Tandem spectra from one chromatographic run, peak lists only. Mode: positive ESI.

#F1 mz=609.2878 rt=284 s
114.0549 (6), 127.0772 (5), 137.0960 (10), 139.0756 (11), 147.1117 (7), 165.1227 (6), 199.1333 (9), 213.0480 (9), 231.0550 (7), 251.1230 (9), 259.0829 (8), 267.1349 (6), 270.0986 (7), 275.1229 (7), 278.1419 (8), 297.1638 (6), 309.6707 (6), 323.1853 (6), 349.2113 (7), 368.1937 (6), 381.1757 (6), 399.2447 (8), 405.0070 (6), 421.2237 (7), 423.2264 (7), 424.2755 (6), 437.0682 (7), 441.3225 (7), 539.2859 (7), 558.7733 (7), 565.3334 (6), 580.7784 (6), 606.3389 (12), 606.4067 (11), 607.3107 (19), 609.2900 (100)

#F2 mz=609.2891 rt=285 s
142.0952 (4), 143.1075 (5), 171.1046 (5), 183.1075 (5), 209.0835 (4), 213.0995 (7), 245.0689 (5), 251.1277 (4), 287.0835 (4), 317.2074 (5), 325.1608 (4), 340.1504 (4), 349.1964 (6), 351.1428 (4), 363.1413 (4), 378.2207 (4), 399.1453 (5), 402.2249 (5), 402.7129 (4), 449.2636 (4), 450.9905 (4), 493.2717 (4), 495.2744 (4), 529.6862 (4), 535.2884 (4), 537.1149 (4), 543.1796 (5), 549.2433 (4), 550.3284 (6), 552.3046 (5), 557.3163 (4), 606.3221 (11), 606.4066 (15), 606.8157 (4), 607.3358 (19), 609.2917 (100)

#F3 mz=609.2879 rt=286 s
111.1189 (6), 133.0954 (5), 172.0459 (6), 189.1013 (6), 197.0539 (9), 209.0729 (16), 209.1426 (6), 214.1354 (6), 227.1380 (7), 229.1402 (7), 245.1476 (6), 335.1908 (6), 349.1992 (9), 373.6826 (6), 379.2125 (6), 395.2179 (6), 401.1764 (6), 423.1822 (7), 431.2056 (5), 432.2333 (8), 437.2520 (7), 467.1605 (7), 498.2421 (8), 529.2733 (6), 572.3574 (6), 588.3513 (8), 591.0631 (6), 591.3587 (6), 593.3316 (6), 593.3735 (6), 601.0850 (6), 606.2994 (12), 606.3466 (9), 607.2949 (14), 607.3382 (29), 609.2883 (100)

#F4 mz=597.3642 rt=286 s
97.0971 (6), 125.0979 (10), 183.0993 (5), 225.1198 (5), 227.1289 (5), 229.1440 (5), 244.0970 (5), 249.1479 (6), 252.0458 (5), 269.0937 (5), 269.1430 (5), 277.0914 (5), 285.1275 (7), 293.2079 (5), 299.1808 (6), 311.1704 (5), 347.6771 (6), 349.1936 (5), 354.6851 (5), 393.2213 (6), 397.2220 (6), 409.1823 (6), 439.1620 (6), 441.3334 (5), 452.2506 (5), 463.1035 (6), 485.1913 (5), 523.2673 (6), 533.2993 (5), 570.3624 (5), 576.2913 (5), 579.3669 (5), 594.2078 (5), 594.3124 (15), 595.3462 (38), 597.3582 (100)

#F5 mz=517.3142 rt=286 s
89.0651 (18), 105.0680 (14), 149.1070 (18), 153.0933 (14), 169.1177 (15), 172.1386 (14), 175.1032 (15), 185.1419 (21), 195.0996 (16), 207.0938 (15), 211.1102 (19), 215.1590 (23), 219.1384 (16), 235.2421 (15), 263.0714 (28), 289.1540 (16), 321.1549 (14), 355.1940 (14), 359.2414 (65), 367.1772 (18), 373.2227 (18), 376.9816 (17), 377.2747 (15), 393.2164 (14), 422.2279 (23), 427.1778 (24), 450.7193 (15), 463.3036 (18), 466.7296 (17), 468.2683 (19), 470.5658 (18), 496.2983 (18), 510.2693 (14), 515.2681 (28), 515.3310 (34), 517.3084 (100)

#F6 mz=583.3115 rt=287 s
90.0727 (2), 109.0983 (4), 127.1042 (2), 157.0862 (3), 177.1125 (2), 197.0810 (2), 203.1100 (2), 211.0932 (3), 251.7297 (2), 268.1324 (2), 308.2092 (2), 341.1850 (2), 348.1627 (2), 351.1936 (2), 363.1770 (2), 367.0758 (2), 374.2292 (3), 395.2096 (2), 408.2399 (3), 409.2234 (4), 410.2556 (2), 417.2114 (2), 423.1629 (2), 423.1992 (6), 451.2585 (3), 525.3046 (3), 527.2170 (2), 532.7900 (2), 569.3380 (3), 573.2301 (3), 578.3115 (2), 580.3424 (3), 580.8011 (2), 581.2162 (3), 581.3229 (14), 583.3127 (100)

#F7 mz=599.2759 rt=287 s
85.0630 (6), 95.0868 (6), 137.1002 (14), 155.0765 (8), 161.0910 (9), 197.0829 (8), 207.1353 (8), 209.1094 (6), 232.1660 (7), 245.0656 (13), 259.0463 (7), 261.0563 (9), 282.1677 (7), 301.0894 (12), 341.1714 (8), 354.1921 (9), 390.0446 (8), 391.2455 (7), 407.0148 (9), 409.2224 (16), 411.1656 (11), 429.1750 (9), 439.1853 (12), 457.2115 (7), 501.6942 (7), 507.5897 (7), 555.3279 (8), 580.3236 (8), 583.3742 (8), 595.8701 (7), 596.3171 (17), 596.4217 (8), 596.8262 (8), 597.2874 (50), 597.3549 (100), 599.2841 (43)

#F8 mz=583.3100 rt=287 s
111.0818 (1), 145.0160 (1), 161.0896 (1), 163.0781 (2), 183.1013 (2), 211.0935 (3), 212.1062 (2), 227.1266 (4), 237.1603 (1), 243.1375 (1), 246.1496 (1), 249.1086 (2), 250.0638 (1), 329.1676 (2), 373.2169 (3), 385.1804 (2), 392.2273 (1), 395.2036 (7), 409.2195 (4), 421.2731 (1), 423.1888 (4), 423.3214 (2), 424.1988 (2), 437.2186 (2), 455.2076 (1), 475.9966 (2), 551.2943 (1), 563.3600 (2), 568.6714 (2), 569.3013 (2), 580.3227 (5), 580.3741 (2), 580.8214 (3), 581.3170 (12), 581.3647 (3), 583.3115 (100)

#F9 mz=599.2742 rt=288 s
97.1024 (9), 151.0736 (16), 155.1072 (14), 157.0847 (9), 165.0855 (18), 174.0963 (11), 195.0449 (13), 199.1055 (16), 217.0679 (10), 227.1260 (12), 231.0593 (12), 245.0737 (10), 263.0723 (17), 287.0769 (15), 291.1348 (13), 325.1982 (15), 368.0922 (11), 395.1950 (12), 411.1678 (35), 413.2019 (14), 427.2014 (12), 439.1839 (19), 449.3010 (12), 457.1700 (13), 473.2589 (12), 481.2387 (11), 541.2803 (10), 567.2739 (12), 579.3044 (10), 594.3308 (10), 595.8447 (13), 596.2933 (15), 596.3455 (19), 597.3267 (57), 597.3566 (85), 599.2795 (100)

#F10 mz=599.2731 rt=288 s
97.1024 (9), 125.0949 (13), 149.0931 (9), 153.0942 (8), 185.1212 (10), 197.0490 (8), 199.1306 (10), 200.1383 (8), 213.0395 (11), 227.1248 (20), 237.0932 (8), 245.0606 (9), 304.1670 (9), 309.1442 (12), 311.1451 (8), 330.1046 (9), 363.3058 (9), 411.1757 (11), 413.2193 (11), 425.1848 (15), 439.1472 (12), 443.2483 (8), 460.7903 (8), 513.7547 (9), 514.2756 (11), 517.1567 (12), 538.3181 (12), 562.5762 (12), 563.3269 (9), 585.3120 (10), 596.3428 (31), 596.4056 (9), 597.1906 (13), 597.2856 (27), 597.3517 (37), 599.2752 (100)

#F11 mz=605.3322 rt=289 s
79.0577 (10), 93.0656 (12), 98.0977 (10), 112.1257 (12), 133.0859 (9), 163.1166 (14), 171.0946 (9), 177.0708 (10), 177.1107 (13), 189.1118 (20), 201.0348 (9), 213.1159 (18), 227.1271 (13), 237.1310 (9), 241.1567 (12), 251.0740 (14), 276.1652 (10), 279.2683 (12), 295.0871 (10), 295.1881 (21), 350.1983 (14), 356.6689 (9), 375.1218 (12), 387.2336 (9), 417.2318 (11), 567.3255 (16), 585.8351 (11), 587.3239 (12), 595.8745 (10), 601.3359 (10), 602.3299 (16), 602.3820 (10), 603.3060 (20), 603.3464 (43), 603.3854 (25), 605.3304 (100)

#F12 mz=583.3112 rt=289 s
104.1029 (2), 125.1047 (2), 173.1407 (2), 187.1158 (2), 189.0797 (2), 197.0855 (3), 199.1343 (3), 201.1150 (3), 209.1255 (2), 211.0907 (2), 212.0738 (2), 255.1541 (2), 351.1088 (2), 353.1606 (2), 372.3520 (2), 395.2006 (9), 409.2113 (4), 416.2709 (2), 423.2115 (3), 447.2547 (2), 453.2552 (2), 466.0190 (2), 471.3889 (2), 477.7197 (2), 478.7663 (2), 500.2056 (3), 510.2986 (2), 527.3264 (2), 549.3143 (3), 563.3440 (3), 564.3220 (3), 569.2943 (2), 580.3160 (5), 581.2272 (5), 581.3083 (7), 583.3132 (100)

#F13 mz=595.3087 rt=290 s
121.0978 (3), 139.1077 (3), 145.0271 (3), 188.1445 (3), 200.0862 (3), 209.0795 (7), 215.1237 (4), 249.1394 (3), 263.1508 (3), 265.1100 (3), 265.1412 (4), 283.1643 (3), 305.1319 (5), 308.6966 (3), 325.1994 (3), 339.2190 (3), 368.7049 (3), 369.2472 (3), 370.2402 (4), 399.2233 (3), 408.2160 (4), 409.2246 (3), 415.2200 (3), 434.2748 (3), 435.2014 (3), 438.2489 (3), 496.2585 (3), 535.3016 (3), 570.8470 (3), 578.2632 (3), 578.3275 (3), 579.3400 (4), 591.8912 (3), 592.3452 (3), 593.3304 (24), 595.3115 (100)

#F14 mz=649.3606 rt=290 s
91.0536 (9), 119.0843 (10), 171.1360 (11), 179.1082 (26), 207.1120 (11), 221.1521 (9), 225.0406 (11), 231.0615 (9), 245.1526 (14), 262.1625 (12), 273.1413 (16), 277.1063 (11), 297.0937 (13), 314.0450 (10), 334.1858 (9), 335.1527 (10), 339.1801 (10), 347.1999 (10), 401.2006 (12), 409.2570 (15), 441.2841 (12), 459.2387 (11), 513.1660 (10), 531.3407 (9), 533.3030 (9), 575.3198 (9), 611.2669 (13), 619.8190 (14), 628.3626 (9), 637.6813 (13), 646.3504 (13), 646.8414 (10), 647.2506 (10), 647.3265 (14), 647.3749 (25), 649.3639 (100)

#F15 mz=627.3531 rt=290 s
125.1001 (16), 171.1382 (27), 177.1151 (9), 187.0961 (12), 190.0498 (7), 197.0867 (6), 208.9609 (12), 212.8971 (9), 227.1279 (10), 267.1643 (6), 275.1097 (8), 275.2020 (9), 299.1526 (7), 336.6660 (6), 351.2232 (9), 363.6788 (11), 382.2782 (6), 390.9713 (7), 428.1815 (8), 441.2178 (7), 477.2568 (7), 513.5840 (6), 542.0190 (10), 595.3087 (7), 622.0375 (9), 623.0343 (11), 623.3660 (10), 623.8521 (13), 624.0312 (100), 624.3336 (10), 624.6814 (7), 624.8254 (20), 625.0397 (16), 625.3282 (49), 625.8383 (10), 627.3506 (41)

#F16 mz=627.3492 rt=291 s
125.0978 (9), 143.0857 (5), 149.0948 (5), 171.1362 (13), 181.1181 (7), 183.1281 (6), 199.1420 (6), 209.0429 (7), 213.0444 (6), 227.9297 (6), 230.9254 (5), 231.0601 (9), 232.9191 (5), 245.9359 (9), 253.0981 (5), 262.8545 (5), 265.1414 (6), 266.1371 (7), 277.1711 (9), 425.2276 (5), 426.7063 (5), 428.1208 (6), 435.2130 (6), 437.2129 (8), 441.2473 (6), 476.1619 (6), 478.0027 (10), 540.7556 (5), 610.3655 (6), 613.3691 (8), 623.0212 (9), 624.0385 (100), 624.3401 (18), 624.8466 (6), 625.3245 (62), 627.3520 (30)

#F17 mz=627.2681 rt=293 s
171.0943 (10), 173.1180 (9), 185.0258 (9), 207.0512 (9), 213.1085 (9), 215.1297 (11), 227.0702 (9), 227.1255 (28), 231.0541 (21), 231.1145 (9), 245.0704 (28), 246.0698 (13), 263.0782 (22), 264.0919 (9), 279.1982 (11), 283.0850 (9), 283.1544 (14), 291.6828 (9), 301.0977 (13), 349.1890 (11), 364.1851 (9), 387.2385 (10), 405.2009 (9), 439.1656 (41), 453.1839 (29), 457.1761 (19), 471.1902 (12), 477.9984 (9), 607.3123 (9), 613.3494 (11), 624.0352 (79), 624.3641 (21), 625.0290 (18), 625.2644 (13), 625.3290 (39), 627.2692 (100)

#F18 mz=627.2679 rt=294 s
89.0581 (4), 125.0961 (7), 136.0359 (4), 145.0685 (5), 171.0316 (7), 181.1213 (5), 212.9285 (5), 213.0417 (4), 213.1105 (7), 227.1273 (15), 227.9954 (5), 245.0695 (16), 263.0810 (6), 287.0805 (7), 301.0996 (5), 303.1258 (4), 393.9644 (6), 435.2481 (4), 439.1635 (18), 446.7566 (4), 453.1819 (5), 457.1711 (18), 458.1849 (6), 471.1867 (8), 479.9696 (5), 570.9196 (6), 581.3221 (6), 611.3346 (5), 613.3442 (5), 624.0369 (59), 624.3428 (8), 624.8723 (5), 625.0353 (6), 625.3140 (16), 625.3607 (10), 627.2669 (100)

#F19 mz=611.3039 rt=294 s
89.0608 (2), 125.0964 (1), 197.0813 (2), 201.1160 (1), 209.1605 (2), 211.0903 (4), 213.1170 (4), 229.1068 (2), 247.0640 (1), 281.1285 (2), 282.1678 (2), 291.0879 (1), 319.0213 (1), 323.0858 (2), 358.1637 (2), 368.1428 (2), 368.9095 (1), 401.2147 (2), 409.2304 (1), 410.2108 (1), 415.2349 (2), 423.2044 (12), 423.7317 (3), 424.2014 (4), 425.2101 (2), 437.2166 (5), 493.2426 (2), 509.2207 (1), 575.8255 (2), 598.3221 (3), 608.3104 (2), 608.3426 (2), 609.2833 (3), 609.3307 (10), 609.4175 (1), 611.3074 (100)

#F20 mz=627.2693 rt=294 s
135.1237 (10), 157.0988 (12), 207.0277 (10), 213.1058 (22), 227.0585 (15), 227.1293 (13), 228.0641 (12), 228.1292 (10), 245.0710 (23), 245.9417 (11), 247.2059 (9), 263.0798 (21), 263.1108 (9), 288.9709 (9), 289.9411 (13), 334.1138 (9), 389.3387 (10), 394.9652 (9), 401.1452 (10), 401.2572 (9), 439.1633 (35), 440.2215 (10), 441.2445 (9), 442.2185 (9), 453.1759 (15), 457.1718 (16), 542.0131 (18), 560.0264 (12), 609.3794 (9), 623.3092 (19), 623.9709 (10), 624.0358 (96), 624.3085 (38), 625.0342 (20), 625.3153 (49), 627.2753 (100)

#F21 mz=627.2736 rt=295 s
171.0953 (24), 194.1395 (11), 227.1297 (13), 231.0555 (11), 234.9138 (13), 238.1216 (11), 247.9830 (13), 263.0770 (12), 331.2454 (12), 335.6686 (11), 353.1735 (15), 370.1720 (13), 396.0124 (12), 402.1711 (11), 415.9798 (11), 421.2287 (11), 427.1966 (12), 436.1941 (12), 438.2114 (11), 439.1715 (19), 448.1781 (11), 457.1686 (11), 471.1917 (13), 511.7444 (12), 542.0048 (11), 591.3303 (21), 609.3513 (24), 610.3761 (16), 611.2927 (11), 622.0265 (12), 623.2958 (15), 624.0281 (90), 624.3132 (100), 625.0350 (38), 625.3063 (41), 627.2701 (96)

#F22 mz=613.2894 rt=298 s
126.1035 (6), 155.1111 (6), 167.0406 (8), 175.0272 (6), 177.1152 (6), 189.1116 (7), 197.0473 (6), 227.0550 (13), 227.1257 (12), 228.1297 (7), 240.1554 (9), 243.1308 (6), 245.0692 (18), 261.0642 (6), 263.0768 (11), 301.0929 (17), 312.1452 (6), 355.2049 (7), 370.1609 (9), 373.2247 (7), 423.2110 (7), 425.1823 (35), 426.1911 (7), 443.1964 (12), 453.1807 (12), 482.0242 (7), 511.2364 (6), 576.3192 (6), 588.3745 (7), 610.3093 (9), 610.3870 (6), 611.1949 (6), 611.3026 (31), 611.3314 (37), 611.3871 (9), 613.2917 (100)

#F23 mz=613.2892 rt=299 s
84.0878 (8), 97.1042 (8), 125.0919 (13), 133.0813 (8), 145.0984 (11), 147.1143 (7), 153.0928 (8), 171.0969 (7), 194.1265 (7), 209.0425 (12), 213.1160 (9), 227.0601 (8), 227.0801 (7), 227.1261 (36), 245.0684 (21), 263.0817 (23), 265.1808 (7), 301.0970 (7), 312.2074 (7), 374.2304 (9), 387.2111 (8), 397.1885 (7), 411.2009 (7), 425.1830 (44), 426.1907 (10), 437.2021 (8), 439.2295 (7), 453.1578 (8), 499.2688 (11), 575.3505 (8), 579.3633 (8), 610.3847 (10), 611.3054 (40), 611.3336 (56), 611.4013 (11), 613.2963 (100)

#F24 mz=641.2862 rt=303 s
135.0798 (9), 181.0811 (9), 189.1165 (6), 215.1267 (8), 225.1119 (7), 227.0599 (10), 227.1057 (6), 227.1287 (26), 228.1288 (10), 231.1573 (6), 245.0667 (32), 245.1275 (5), 246.0710 (15), 263.0773 (27), 283.0812 (9), 301.0943 (13), 319.8613 (5), 321.1441 (9), 368.0792 (6), 377.1616 (9), 386.6647 (6), 407.2056 (7), 411.1994 (7), 437.2192 (10), 453.1772 (27), 454.1835 (7), 471.1953 (18), 515.6746 (6), 536.7561 (7), 545.2970 (6), 602.0236 (6), 625.3306 (9), 638.3837 (11), 638.4243 (6), 639.3408 (44), 641.2863 (100)

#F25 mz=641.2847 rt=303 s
153.0877 (3), 161.0990 (3), 165.0896 (6), 171.1138 (5), 183.0311 (4), 227.0612 (20), 227.1263 (35), 228.1254 (7), 228.1490 (5), 237.1623 (3), 245.0683 (23), 245.1396 (6), 263.0786 (18), 264.0833 (5), 268.0940 (3), 271.1702 (3), 301.1000 (7), 319.1056 (6), 380.1538 (3), 401.1916 (3), 407.2067 (3), 415.1645 (8), 453.1801 (46), 454.1895 (10), 469.2466 (4), 471.1951 (19), 472.2002 (5), 558.7913 (3), 594.9797 (3), 622.1093 (3), 637.3624 (3), 638.3110 (9), 638.8450 (3), 639.2944 (8), 639.3373 (8), 641.2837 (100)

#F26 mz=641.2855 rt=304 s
133.0933 (4), 171.1019 (5), 189.1083 (8), 199.1329 (5), 207.0538 (4), 215.1270 (4), 227.0577 (13), 227.1276 (30), 228.1335 (5), 235.0616 (5), 245.0670 (19), 263.0784 (33), 264.0922 (4), 301.0931 (6), 309.1269 (4), 317.1791 (4), 366.1609 (4), 415.1614 (12), 449.1991 (4), 453.1781 (56), 454.1864 (10), 455.2234 (4), 471.1920 (26), 472.1903 (8), 477.2709 (4), 579.3182 (4), 591.3300 (6), 621.3745 (4), 625.3516 (4), 632.8665 (4), 637.3232 (5), 637.8530 (4), 638.8701 (4), 639.2921 (4), 639.3374 (23), 641.2864 (100)

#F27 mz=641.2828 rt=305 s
133.0872 (4), 136.9898 (4), 199.1351 (5), 209.0459 (7), 215.1299 (6), 223.0582 (4), 225.0434 (4), 227.0624 (12), 227.1281 (35), 241.1496 (4), 245.0696 (24), 246.0713 (4), 263.0816 (21), 335.2170 (4), 337.2062 (4), 353.2265 (4), 369.1752 (4), 401.2189 (7), 415.1547 (6), 451.2303 (5), 453.1743 (31), 454.1841 (14), 454.4745 (4), 455.2249 (6), 471.1900 (16), 472.1925 (15), 477.2711 (5), 556.2737 (4), 575.1210 (5), 583.0391 (4), 603.4236 (4), 623.3407 (7), 625.4347 (6), 638.3544 (6), 639.3428 (16), 641.2860 (100)

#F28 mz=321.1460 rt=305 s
83.0852 (29), 95.0499 (9), 97.0990 (15), 99.0776 (10), 110.0685 (11), 137.0251 (17), 162.0585 (12), 166.1304 (9), 167.1032 (12), 171.0863 (9), 177.0862 (13), 177.1668 (10), 189.0433 (30), 189.1081 (9), 195.0502 (11), 195.1024 (9), 199.0562 (9), 201.0441 (9), 203.0516 (12), 213.0414 (14), 227.0604 (36), 236.0988 (12), 241.0693 (9), 245.0754 (77), 259.1617 (9), 263.0817 (100), 264.1177 (10), 268.0895 (9), 270.1698 (15), 278.0489 (17), 279.1539 (20), 281.0569 (9), 283.0939 (16), 290.0663 (13), 303.7771 (9), 311.1441 (16)

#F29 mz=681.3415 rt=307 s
133.0899 (19), 139.0744 (9), 189.1103 (15), 199.1286 (17), 206.0440 (10), 225.0986 (8), 227.1257 (9), 228.1330 (11), 244.2139 (8), 261.0181 (9), 265.1328 (8), 281.1600 (9), 282.1826 (8), 375.2135 (13), 377.1003 (12), 382.1644 (8), 385.6805 (8), 395.1422 (10), 422.1768 (9), 437.2109 (16), 452.2055 (9), 493.2657 (9), 585.8394 (9), 622.0261 (10), 645.3588 (11), 645.3890 (9), 647.3903 (9), 660.4221 (8), 678.0405 (11), 678.3995 (28), 678.8828 (12), 678.9123 (11), 679.3320 (26), 679.3723 (26), 679.4587 (59), 681.3447 (100)

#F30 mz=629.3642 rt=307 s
97.1027 (8), 125.0927 (19), 143.0899 (8), 149.0946 (8), 181.1268 (11), 189.1109 (14), 199.1304 (9), 227.0544 (8), 227.1198 (11), 245.1403 (10), 369.2239 (10), 370.2295 (11), 379.7102 (10), 387.2355 (15), 426.2049 (8), 431.1376 (9), 431.2092 (10), 438.2198 (14), 441.2614 (13), 469.2607 (10), 484.3276 (8), 573.3189 (9), 583.7390 (8), 592.2715 (9), 593.3588 (8), 609.3278 (8), 611.3041 (10), 611.3481 (19), 613.3585 (12), 615.3574 (11), 616.2417 (8), 622.0249 (10), 623.8602 (8), 625.3519 (8), 626.3214 (100), 627.3323 (47)
